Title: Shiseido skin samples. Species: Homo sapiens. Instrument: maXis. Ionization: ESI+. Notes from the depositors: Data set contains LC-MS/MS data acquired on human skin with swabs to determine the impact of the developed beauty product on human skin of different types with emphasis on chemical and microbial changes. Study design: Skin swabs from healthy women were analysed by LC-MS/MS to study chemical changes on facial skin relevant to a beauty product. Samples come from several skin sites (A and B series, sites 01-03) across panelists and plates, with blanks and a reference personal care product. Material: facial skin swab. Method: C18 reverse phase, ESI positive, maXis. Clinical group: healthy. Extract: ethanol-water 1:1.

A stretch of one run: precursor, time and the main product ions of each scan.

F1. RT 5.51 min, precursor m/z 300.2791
[104.0724[11],227.0535[9],231.0677[8],245.0786[11],249.0993[12],252.2633[29],263.0836[6],265.1759[7],273.1068[6],276.9290[7],279.1127[5],282.2782[100],283.0886[4],283.2787[31]]

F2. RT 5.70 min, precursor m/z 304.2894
[91.0532[70],171.1150[13],193.0316[8],199.1083[15],212.2362[100],213.2408[17],217.0420[18],245.0705[12],249.0897[8],270.1342[14],275.0749[14],296.0207[9],300.8747[14]]

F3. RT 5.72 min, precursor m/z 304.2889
[83.0853[11],91.0522[52],194.9316[10],212.2392[100],214.7844[5],214.9058[10],232.8468[14],285.0899[11],292.6770[18],295.1336[11],302.2639[6]]

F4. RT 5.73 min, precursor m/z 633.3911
[87.0820[31],89.0608[63],103.0750[55],117.0898[100],131.1050[37],133.0841[46],147.0993[46],161.1160[38],176.1377[23],194.1142[23],205.1405[46],206.1459[29],267.1691[39],453.7750[23],629.9010[24],631.3576[31],631.4009[59],631.8695[30]]

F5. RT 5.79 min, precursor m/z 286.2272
[82.0731[5],83.0835[5],86.0757[4],104.0697[100],105.0744[5],121.0880[4],183.1731[5],184.1779[4],201.1463[4],218.8931[4],248.0930[5],264.9882[7],268.2250[8]]

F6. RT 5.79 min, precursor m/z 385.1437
[241.1451[10],243.1625[11],259.1568[5],261.1711[15],269.1776[12],279.1799[9],286.8385[5],287.1900[24],291.1799[5],296.2903[8],305.2036[33],339.6544[7],349.1336[13],367.1463[100],368.1474[8],369.1479[8],378.8914[6],383.1991[6]]

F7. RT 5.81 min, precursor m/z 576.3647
[83.0849[52],103.0741[97],105.0805[51],117.0871[48],131.1089[67],133.0843[50],147.1011[100],153.1002[44],187.1342[46],203.0609[48],216.0935[44],219.1622[41],277.1911[44],285.0583[44],323.2270[48],401.2404[53],469.7595[49],574.0786[42]]

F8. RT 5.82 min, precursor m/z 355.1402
[113.0593[71],142.9337[92],166.1203[89],215.1405[70],233.1057[66],274.1347[91],301.2007[100],308.1311[20],308.1555[18],309.1849[48],309.8982[85],329.2140[64],339.1118[81],352.0764[66]]

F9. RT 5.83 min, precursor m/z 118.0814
[82.0181[12],118.0854[100]]

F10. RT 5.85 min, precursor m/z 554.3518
[89.0586[52],99.0456[51],103.0735[100],117.0870[53],133.0847[65],145.1205[33],161.1153[40],173.1187[35],176.1477[37],205.1431[46],261.1136[36],317.1447[37],324.9043[33],386.4688[37],399.1403[34],448.9000[35],521.3376[36],551.3229[37]]

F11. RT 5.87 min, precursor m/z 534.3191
[87.0512[30],103.0723[54],131.1068[32],163.1462[36],194.1322[32],296.6978[30],333.1624[41],357.2405[33],380.8400[30],415.2803[43],450.7540[32],465.8257[31],500.4907[36],505.9557[29],521.5449[32],531.3216[37],531.8537[69],532.3719[100]]

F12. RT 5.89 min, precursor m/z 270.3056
[92.0008[100],97.9204[14],111.1144[25],119.0692[66],133.0637[53],171.0580[72],233.9088[32],253.2258[55],257.9355[69]]

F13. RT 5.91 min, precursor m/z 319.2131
[135.1158[57],194.9072[54],221.0935[71],225.0278[41],252.8777[47],260.9384[12],271.1105[49],272.8950[44],281.1807[46],285.1152[24],301.2148[100]]

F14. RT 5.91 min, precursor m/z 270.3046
[113.1304[49],177.9053[81],216.9407[63],236.1070[19],255.8716[100],260.9122[75],263.9202[89]]

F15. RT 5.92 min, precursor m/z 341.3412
[105.0297[6],163.0743[41],183.1805[3],202.1204[6],212.1951[4],217.0729[4],235.0507[5],240.2400[4],281.1641[5],294.2726[4],295.8718[3],296.2961[100],297.2989[10],321.3982[7],339.2863[5]]

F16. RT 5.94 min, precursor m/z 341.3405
[163.0739[26],213.1196[4],290.1862[3],296.2942[100],297.2975[32]]

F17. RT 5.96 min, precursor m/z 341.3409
[296.2921[100],297.2990[21],339.2705[4]]

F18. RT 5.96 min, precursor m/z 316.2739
[106.0848[100],109.1040[27],216.1203[14],220.1245[5],234.9705[5],239.9991[15],248.1873[18],251.9054[27],252.7407[5],253.9198[9],254.9536[10],255.2318[40],256.3221[6],263.0728[26],296.1887[19],298.3040[24],306.8864[9],314.1852[18]]

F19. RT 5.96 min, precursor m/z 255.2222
[81.0694[31],96.0863[32],101.0592[40],109.0937[27],121.0967[26],129.0923[46],135.1168[45],137.1365[43],149.1295[31],182.1595[32],185.1621[51],198.9277[30],205.9215[35],219.2153[45],237.2209[100],238.2335[54],239.2373[34],239.9363[24]]

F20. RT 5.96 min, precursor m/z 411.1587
[169.0480[12],214.1030[13],215.1299[12],225.1531[43],243.1608[23],259.1598[25],261.1742[26],273.0688[15],287.1902[20],288.1895[11],313.2151[29],331.2138[100],332.2172[36],349.2279[39],393.1615[32],394.1519[17],396.1842[14],404.8427[19]]

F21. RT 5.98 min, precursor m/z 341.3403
[296.2935[100],297.2987[23],298.3082[5],299.1601[4]]

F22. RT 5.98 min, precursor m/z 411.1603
[85.1029[14],184.0691[14],225.1521[14],242.1552[14],243.1616[32],251.1308[14],259.1557[19],261.1712[33],273.1928[14],279.1781[18],287.1912[18],305.2000[38],313.1876[17],323.2113[14],331.2115[100],350.2397[15],372.9015[13],393.1603[60]]

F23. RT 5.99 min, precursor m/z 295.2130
[194.8184[21],212.0294[21],236.8373[59],257.1846[64],259.2015[100],264.1600[100]]

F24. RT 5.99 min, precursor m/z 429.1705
[98.9678[11],133.0869[12],193.1130[14],210.8868[11],265.1489[11],304.1666[16],314.2202[14],323.3066[13],324.3241[14],331.2164[18],383.8812[18],389.1483[14],393.1600[67],394.1640[16],395.1489[10],398.8519[15],411.1729[100],412.1798[22]]

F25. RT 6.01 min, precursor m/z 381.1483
[181.1147[14],187.1490[16],225.1508[33],243.1636[28],249.2941[16],259.1566[18],261.1692[27],279.1766[35],283.2003[33],299.2515[23],301.2040[100],302.2056[30],319.2155[27],335.2029[14],336.1410[17],337.2208[22],350.3788[14],363.1526[21]]

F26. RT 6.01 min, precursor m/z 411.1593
[97.1017[30],170.0171[40],209.0346[24],239.1463[28],243.1661[27],247.1399[38],260.1546[30],261.1728[25],287.1823[30],305.1935[46],311.1862[28],321.6689[24],331.1477[24],331.2134[100],342.2152[45],389.1133[29],393.1702[42],394.1566[27]]

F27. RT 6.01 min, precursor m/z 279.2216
[93.0675[40],123.1147[100],149.0937[34],153.0909[49],160.1218[35],186.0568[15],204.1765[47],209.1512[33],220.2138[38],233.2257[38],243.2001[47],259.1249[52]]

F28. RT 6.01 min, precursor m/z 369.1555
[142.9398[100],173.1239[20],179.1227[13],179.1575[6],245.0699[18],247.0133[43],286.8164[13],339.7704[19],353.2328[31],353.2696[38],354.7369[20],358.1155[6],367.1649[27],367.2530[29]]

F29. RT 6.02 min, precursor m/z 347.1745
[85.0963[5],137.1013[5],231.0572[5],243.0979[7],245.0549[7],246.1201[13],267.2278[100],268.2370[12],329.8469[5],331.2164[4],345.2499[3]]

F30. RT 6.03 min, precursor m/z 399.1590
[97.1020[7],243.1617[27],255.1637[12],261.1717[37],279.1801[13],283.1974[18],299.1817[10],301.2018[65],302.2140[13],310.2975[8],319.2152[12],341.1272[9],363.1520[35],381.1620[100],381.4170[9],382.1621[16],382.1911[8],397.2925[20]]
